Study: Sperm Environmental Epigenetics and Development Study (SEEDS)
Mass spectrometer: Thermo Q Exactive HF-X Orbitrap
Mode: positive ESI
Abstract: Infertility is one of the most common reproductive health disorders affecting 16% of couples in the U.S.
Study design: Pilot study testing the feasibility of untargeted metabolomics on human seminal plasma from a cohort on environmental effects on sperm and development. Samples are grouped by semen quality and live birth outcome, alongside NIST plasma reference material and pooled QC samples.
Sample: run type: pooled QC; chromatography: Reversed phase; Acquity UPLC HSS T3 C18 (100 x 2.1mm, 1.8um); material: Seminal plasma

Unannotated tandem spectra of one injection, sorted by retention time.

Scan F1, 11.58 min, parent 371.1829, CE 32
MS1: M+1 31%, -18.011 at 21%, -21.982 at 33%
56.9652(0.015)
113.0607(0.012)
165.0237(0.013)
183.0347(0.030)
201.0473(0.010)
202.8742(0.013)
217.2401(0.011)
221.0478(0.017)
239.0620(0.030)
245.0877(0.038)
263.0974(0.019)
275.8414(0.011)
279.0973(0.009)
283.1408(0.014)
301.1473(0.094)
304.9450(0.013)
319.1607(0.032)
322.9514(0.012)
327.1514(0.010)
345.1698(0.019)
349.9032(0.014)
353.1609(0.069)
371.1805(1.000)

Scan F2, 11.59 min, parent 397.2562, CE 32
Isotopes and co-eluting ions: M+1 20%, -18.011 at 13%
73.8892(0.071)
91.0546(0.101)
377.1727(0.107)
379.1780(0.217)
397.2589(1.000)

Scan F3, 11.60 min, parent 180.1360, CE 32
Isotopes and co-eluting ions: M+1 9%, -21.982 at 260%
84.9599(1.000)
88.9517(0.053)
100.9520(0.088)
102.9693(0.094)
116.9868(0.190)
149.0231(0.058)
180.1368(0.234)

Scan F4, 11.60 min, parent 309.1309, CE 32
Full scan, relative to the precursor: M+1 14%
72.9367(0.008)
190.8735(0.012)
206.8665(0.005)
208.8848(0.021)
218.8685(0.008)
262.8936(0.011)
309.1307(1.000)

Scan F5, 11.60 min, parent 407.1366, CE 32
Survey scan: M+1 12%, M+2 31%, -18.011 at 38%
131.0003(0.335)
140.9848(0.213)
143.0009(0.120)
154.9305(0.076)
154.9994(0.121)
167.0017(0.119)
174.9899(0.110)
182.9966(0.104)
183.0319(0.089)
184.0054(0.130)
185.0113(0.822)
189.0057(0.191)
191.0010(0.107)
193.0153(0.126)
199.0258(0.105)
203.0221(0.483)
209.0105(0.159)
210.9015(0.091)
237.0423(0.098)
251.0565(0.100)
263.0576(0.257)
327.1629(0.187)
335.1139(0.131)
345.1760(0.098)
347.0853(0.082)
371.1386(0.221)
371.2310(0.098)
389.1439(1.000)
407.1336(0.762)

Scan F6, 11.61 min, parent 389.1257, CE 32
56.9645(0.056)
140.9836(0.035)
165.0216(0.122)
167.0350(0.039)
181.0165(0.028)
183.0312(0.137)
185.0095(0.081)
185.0462(0.046)
189.0082(0.030)
193.0153(0.088)
197.0484(0.053)
199.0252(0.064)
203.0201(0.051)
211.0255(0.084)
219.0716(0.034)
221.0457(0.089)
239.0594(0.131)
240.0632(0.035)
245.0835(0.128)
247.0621(0.044)
257.0661(0.029)
263.0469(0.045)
263.0986(0.059)
265.0747(0.153)
283.0817(0.080)
291.0867(0.033)
301.1494(0.285)
319.1515(0.053)
327.1540(0.046)
343.1273(0.038)
345.1624(0.084)
353.1417(0.173)
357.1903(0.083)
371.0520(0.050)
371.1512(1.000)
375.1668(0.103)

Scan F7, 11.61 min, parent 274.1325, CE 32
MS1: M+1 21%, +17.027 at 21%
84.9597(0.647)
102.9704(0.037)
168.9257(0.023)
182.9411(0.073)
183.9114(0.095)
185.1533(0.053)
201.9232(0.040)
203.8760(0.021)
219.8697(0.040)
220.8800(0.028)
221.8854(0.055)
227.9767(0.090)
242.1063(0.463)
242.1600(0.030)
245.9866(0.025)
256.1775(0.030)
259.9033(0.023)
260.1170(1.000)
260.1805(0.037)

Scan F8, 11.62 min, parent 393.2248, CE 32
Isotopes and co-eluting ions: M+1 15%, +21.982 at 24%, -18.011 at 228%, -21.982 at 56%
54.0834(0.319)
85.0281(1.000)

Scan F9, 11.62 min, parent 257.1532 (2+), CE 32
55.0546(0.203)
60.0811(0.211)
67.0546(0.197)
69.0701(0.247)
81.0701(0.291)
83.0850(0.093)
85.0285(1.000)
88.0393(0.408)
91.0544(0.100)
93.0701(0.104)
95.0857(0.295)
97.1011(0.085)
105.0703(0.125)
107.0494(0.182)
109.1016(0.143)
119.0861(0.105)
121.0651(0.078)
133.0651(0.134)
144.1019(0.175)
147.5890(0.477)
154.5967(0.527)
161.6040(0.309)
162.1124(0.871)
168.6125(0.398)
175.6195(0.143)
242.9305(0.098)
257.1566(0.114)
270.1694(0.104)
282.1700(0.148)
284.1859(0.110)
296.1848(0.159)
298.2024(0.104)
310.2035(0.109)
324.2202(0.102)
392.2796(0.097)
426.2684(0.227)

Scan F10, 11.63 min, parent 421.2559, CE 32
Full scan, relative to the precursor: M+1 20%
56.9651(0.032)
165.0223(0.035)
195.0695(0.033)
245.0862(0.039)
301.1460(0.032)
327.1629(0.037)
339.1916(0.144)
341.2105(0.051)
345.1773(0.116)
353.1407(0.030)
363.1826(0.051)
371.1528(0.209)
389.1632(0.797)
403.2606(0.075)
407.1729(0.208)
421.2553(1.000)

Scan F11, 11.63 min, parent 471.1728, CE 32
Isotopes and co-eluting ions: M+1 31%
56.9650(0.043)
80.9482(0.037)
83.0808(0.024)
136.9218(0.149)
154.9317(0.118)
164.9211(0.219)
172.9423(0.066)
253.1977(0.035)
327.1631(0.298)
345.1733(0.163)
363.1868(0.082)
407.1207(0.353)
425.1306(0.912)
439.1526(0.060)
443.0004(0.042)
443.1406(1.000)
443.2425(0.027)
452.5063(0.038)
457.1563(0.067)

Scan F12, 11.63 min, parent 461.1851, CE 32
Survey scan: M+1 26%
84.0818(0.062)
176.9122(0.069)
216.8615(0.073)
263.1209(0.069)
326.2692(0.065)
379.1851(0.167)
381.1768(0.121)
399.1845(0.352)
401.1609(0.087)
415.1653(0.073)
417.2002(0.154)
425.1599(0.114)
443.1719(1.000)
447.1207(0.075)

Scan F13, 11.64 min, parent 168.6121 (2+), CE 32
59.9410(0.026)
60.9384(0.069)
72.9377(0.038)
75.9359(0.081)
76.9331(0.134)
77.9412(0.078)
85.0283(0.073)
89.9403(0.038)
90.9485(0.249)
91.9403(0.025)
91.9671(0.060)
93.9356(0.251)
94.9436(0.088)
95.9517(0.032)
102.9477(0.102)
104.9485(0.055)
104.9637(0.034)
106.9436(0.883)
107.9515(0.025)
108.9594(1.000)
118.9569(0.066)
119.9502(0.029)
120.9595(0.031)
121.9412(0.029)
122.9387(0.120)
122.9752(0.040)
124.9543(0.041)
133.0651(0.027)
133.1001(0.043)
134.9385(0.090)
135.9566(0.048)
136.9540(0.163)
140.9488(0.026)
147.5895(0.027)
154.9648(0.149)
162.1121(0.082)

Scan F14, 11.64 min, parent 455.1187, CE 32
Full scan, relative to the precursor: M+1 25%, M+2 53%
121.1010(0.091)
188.0977(0.074)
253.1963(0.135)
343.1351(1.000)
361.1439(0.091)
373.1652(0.147)
423.0910(0.263)
441.0993(0.210)

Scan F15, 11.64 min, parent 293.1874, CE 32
84.9599(0.264)
102.9507(0.108)
165.9361(0.119)
202.8726(0.206)
206.8878(0.191)
218.8719(0.167)
220.8844(0.475)
230.8889(0.150)
248.8997(0.586)
261.9086(0.151)
279.9185(0.292)
293.1856(1.000)

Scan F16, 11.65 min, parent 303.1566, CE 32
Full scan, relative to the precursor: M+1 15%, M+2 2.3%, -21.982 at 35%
285.1423(0.014)
303.1566(1.000)

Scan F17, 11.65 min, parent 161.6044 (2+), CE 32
53.9397(0.054)
56.9650(0.125)
60.0812(0.056)
69.9344(0.079)
70.9423(0.066)
83.9297(0.097)
84.9381(0.068)
84.9598(1.000)
85.0285(0.090)
88.9528(0.054)
91.0548(0.086)
96.9377(0.539)
97.9378(0.086)
100.1119(0.173)
101.9407(0.055)
102.9478(0.059)
102.9706(0.073)
103.0394(0.072)
103.9393(0.497)
105.0696(0.119)
114.9482(0.234)
115.0159(0.336)
119.0501(0.054)
119.0861(0.146)
119.9510(0.074)
121.9497(0.086)
127.0349(0.121)
128.9632(0.065)
129.0305(0.354)
130.9429(0.118)
132.9579(0.159)
133.0171(0.190)
133.1007(0.085)
146.9735(0.328)
147.0155(0.065)
147.9659(0.116)

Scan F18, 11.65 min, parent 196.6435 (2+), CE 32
55.9347(0.074)
71.9291(0.108)
72.9374(0.120)
73.9450(0.066)
85.0284(0.032)
88.9678(0.026)
89.9400(0.202)
90.9474(0.044)
99.9351(0.028)
102.9470(0.048)
104.9631(0.033)
105.9349(0.731)
117.9348(0.335)
118.9438(0.071)
119.9506(0.073)
123.9455(0.069)
131.9500(0.397)
132.9579(0.086)
135.9454(0.040)
136.9539(0.044)
149.9331(0.028)
149.9612(1.000)
149.9890(0.025)
150.9635(0.070)
154.5957(0.021)
163.9770(0.152)
167.9723(0.074)
181.9860(0.021)

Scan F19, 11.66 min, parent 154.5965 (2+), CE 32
80.9934(0.035)
85.0285(0.042)
89.9065(0.138)
90.9034(0.427)
90.9489(0.029)
93.9359(0.021)
95.0084(0.160)
98.9846(0.027)
99.0028(0.042)
106.9437(0.149)
108.9143(0.021)
108.9590(0.135)
108.9901(0.020)
109.1016(0.026)
113.0190(1.000)
119.0849(0.036)
121.9323(0.079)
122.9296(0.508)
122.9746(0.021)
123.0033(0.225)
127.0346(0.057)
139.9440(0.032)
140.9403(0.259)
141.0137(0.531)
144.1033(0.020)
162.1133(0.026)

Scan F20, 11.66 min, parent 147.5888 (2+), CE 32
58.0653(0.095)
60.0814(0.179)
72.9375(0.128)
84.0799(0.111)
85.0287(0.214)
91.0545(0.312)
102.0922(0.135)
103.0391(0.199)
105.0703(1.000)
116.9643(0.131)
119.0860(0.220)
132.9580(0.166)
133.0650(0.438)
144.1029(0.162)
150.9698(0.097)
162.1129(0.646)

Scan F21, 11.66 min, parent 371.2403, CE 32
63.0682(0.181)
80.9476(0.202)
100.9459(0.200)
161.1322(0.206)
183.0285(0.244)
245.0828(0.202)
245.1547(0.273)
263.0916(0.204)
301.1400(0.510)
319.1534(0.352)
322.9491(0.333)
327.1375(0.369)
353.1685(1.000)

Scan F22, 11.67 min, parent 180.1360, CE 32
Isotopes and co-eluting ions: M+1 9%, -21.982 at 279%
69.9337(0.035)
70.9418(0.035)
84.9598(1.000)
87.9442(0.052)
88.9525(0.088)
100.9531(0.077)
102.9693(0.140)
105.9546(0.031)
116.9858(0.134)
117.9545(0.038)
120.9801(0.020)
127.9566(0.028)
134.9964(0.056)
139.0159(0.023)
145.9661(0.054)
147.9658(0.021)
149.0236(0.038)
163.0376(0.031)
163.9780(0.023)
180.1385(0.034)

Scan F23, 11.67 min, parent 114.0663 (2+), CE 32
55.0183(0.049)
55.0543(0.034)
58.8837(0.027)
65.6110(0.027)
68.0495(0.129)
69.0697(0.167)
70.0651(0.046)
72.0445(0.029)
79.0544(0.135)
82.0287(0.307)
86.0599(0.102)
86.0714(0.093)
86.0972(0.035)
96.0444(0.058)
96.0809(0.135)
97.0645(0.056)
114.0668(1.000)
168.4295(0.027)

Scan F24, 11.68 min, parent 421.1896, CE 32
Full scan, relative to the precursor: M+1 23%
165.0226(0.046)
183.0343(0.050)
185.0497(0.022)
193.0182(0.022)
199.0289(0.027)
211.0275(0.025)
221.0488(0.028)
239.0587(0.035)
245.0838(0.052)
263.0986(0.021)
265.0743(0.065)
283.0847(0.037)
301.1484(0.095)
319.1579(0.023)
327.1618(0.028)
345.1678(0.042)
353.1460(0.049)
371.1525(0.343)
389.1634(1.000)
403.2660(0.020)
407.1754(0.106)

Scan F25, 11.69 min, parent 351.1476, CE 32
56.9656(0.077)
109.9667(0.082)
131.0015(0.084)
159.0815(0.092)
201.8654(0.090)
202.8744(0.418)
215.0721(0.111)
217.0858(0.116)
218.8680(0.554)
219.8781(0.105)
220.8860(0.399)
230.8703(0.101)
297.1902(0.174)
301.1164(0.218)
304.9428(0.397)
315.1537(0.779)
319.1223(1.000)
322.9605(0.516)
333.2093(0.785)
336.9294(0.146)
337.1306(0.983)

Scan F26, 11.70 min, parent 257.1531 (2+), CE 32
52.1783(0.063)
67.0543(0.085)
69.0699(0.087)
80.9478(0.149)
81.0699(0.134)
84.9598(0.222)
85.0284(0.260)
88.0396(0.140)
95.0851(0.132)
107.0859(0.063)
119.0860(0.065)
143.0856(0.083)
147.5890(0.134)
154.5971(0.122)
161.6054(0.108)
162.1112(0.254)
168.6122(0.166)
168.9272(0.069)
182.9069(0.074)
196.9209(0.092)
197.0114(0.080)
198.9028(0.100)
200.9202(0.064)
210.9482(0.155)
214.9342(0.081)
216.9154(0.108)
224.9162(0.302)
227.4530(0.171)
234.4629(0.070)
234.9260(0.071)
242.9292(1.000)
243.0185(0.099)
243.0938(0.126)
243.9351(0.081)
260.9391(0.126)
284.1860(0.079)

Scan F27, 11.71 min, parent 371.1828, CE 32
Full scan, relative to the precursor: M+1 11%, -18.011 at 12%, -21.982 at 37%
202.8732(0.017)
220.8817(0.014)
229.2095(0.010)
281.0471(0.010)
301.1467(0.014)
322.9474(0.020)
351.1812(0.011)
353.1754(0.059)
357.1259(0.016)
371.1810(1.000)

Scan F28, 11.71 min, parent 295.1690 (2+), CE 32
55.5883(0.080)
60.0809(0.090)
84.9599(0.129)
85.0286(0.492)
95.0838(0.088)
121.1013(0.097)
127.1075(0.088)
145.1020(0.119)
173.1307(0.090)
174.9008(0.097)
177.8642(0.177)
180.8904(0.116)
190.8723(0.335)
195.8762(0.268)
201.8640(0.176)
208.8811(0.506)
213.8855(0.160)
218.8682(0.261)
225.8854(0.169)
226.8938(0.197)
234.6606(0.152)
236.8768(0.713)
237.1145(0.096)
248.9043(0.362)
248.9662(0.095)
249.9017(0.095)
250.8937(0.758)
251.8625(0.113)
254.8884(0.331)
262.9833(0.106)
266.8224(0.165)
268.9043(0.533)
280.9171(0.286)
281.9124(0.400)
295.1723(1.000)

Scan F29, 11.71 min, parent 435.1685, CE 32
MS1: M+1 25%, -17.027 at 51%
170.9943(0.254)
179.0004(0.216)
189.0048(0.277)
203.0329(0.209)
213.0443(0.499)
241.1388(0.238)
303.0897(0.271)
321.1113(0.505)
329.1416(0.342)
347.1526(0.542)
371.1575(0.326)
389.1640(0.567)
415.1527(0.439)
417.1524(1.000)

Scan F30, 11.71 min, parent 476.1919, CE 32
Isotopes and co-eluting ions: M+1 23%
55.0069(0.159)
112.0774(0.653)
144.8185(0.156)
169.0674(0.212)
215.0719(0.421)
300.1593(1.000)
465.9785(0.163)

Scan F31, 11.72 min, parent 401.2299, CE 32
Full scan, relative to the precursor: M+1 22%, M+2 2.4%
383.2195(0.019)
401.2301(1.000)

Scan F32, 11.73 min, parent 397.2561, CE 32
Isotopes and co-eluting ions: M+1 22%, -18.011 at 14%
52.9806(0.011)
78.0213(0.009)
141.0322(0.009)
323.2201(0.017)
325.2097(0.009)
397.2604(1.000)

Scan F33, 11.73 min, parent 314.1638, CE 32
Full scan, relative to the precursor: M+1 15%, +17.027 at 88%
264.1268(0.053)
282.1376(0.663)
300.0672(0.061)
300.1478(1.000)

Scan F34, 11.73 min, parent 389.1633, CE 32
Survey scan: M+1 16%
56.8914(0.094)
56.9650(0.114)
165.0226(0.139)
183.0305(0.178)
185.0097(0.096)
211.0290(0.126)
221.0502(0.119)
234.1423(0.096)
239.0602(0.155)
265.0764(0.105)
301.1489(0.202)
327.1897(0.298)
353.1388(0.143)
357.2009(0.426)
371.1518(1.000)
375.1775(0.124)

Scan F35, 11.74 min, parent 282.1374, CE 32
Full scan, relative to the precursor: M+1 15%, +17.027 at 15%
84.9594(0.067)
180.8886(0.064)
197.8886(0.065)
250.1778(0.280)
253.8809(0.160)
264.1244(0.122)
282.1383(1.000)

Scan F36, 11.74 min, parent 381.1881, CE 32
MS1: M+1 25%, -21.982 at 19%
100.1122(0.211)
169.1033(0.042)
182.0511(0.091)
187.1094(0.040)
194.0494(0.033)
215.1446(0.077)
219.0654(0.033)
250.1128(0.124)
281.1906(0.133)
299.2008(0.186)
338.8087(0.034)
349.1970(0.051)
363.1645(0.060)
381.1863(1.000)

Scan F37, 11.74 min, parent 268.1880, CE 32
80.9487(0.483)
84.9597(0.804)
162.8665(0.481)
204.8900(0.577)
222.9003(1.000)
236.1390(0.779)

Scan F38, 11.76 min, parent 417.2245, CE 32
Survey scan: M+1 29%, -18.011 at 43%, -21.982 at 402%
53.0224(0.104)
192.0947(0.121)
223.9477(0.137)
231.0984(0.132)
271.0330(0.160)
275.1006(0.247)
293.1081(0.227)
357.2071(0.154)
399.1913(1.000)

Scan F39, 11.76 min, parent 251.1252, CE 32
80.9483(0.161)
81.0709(0.132)
84.9599(0.240)
98.9849(0.199)
99.0809(0.164)
126.0641(0.121)
139.0717(0.149)
143.0004(0.159)
161.0112(0.414)
173.0098(0.561)
183.0514(0.117)
188.9691(0.590)
191.0595(0.166)
206.9801(1.000)
218.9786(0.388)
219.0167(0.143)
219.0565(0.235)
236.9910(0.658)

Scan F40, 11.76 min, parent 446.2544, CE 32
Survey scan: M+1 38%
80.9476(0.347)
81.0697(0.354)
201.1513(0.450)
221.1398(0.307)
222.1487(0.607)
262.1044(0.330)
263.1155(0.887)
274.1814(0.325)
276.1235(1.000)
319.1772(0.595)
400.2724(0.367)
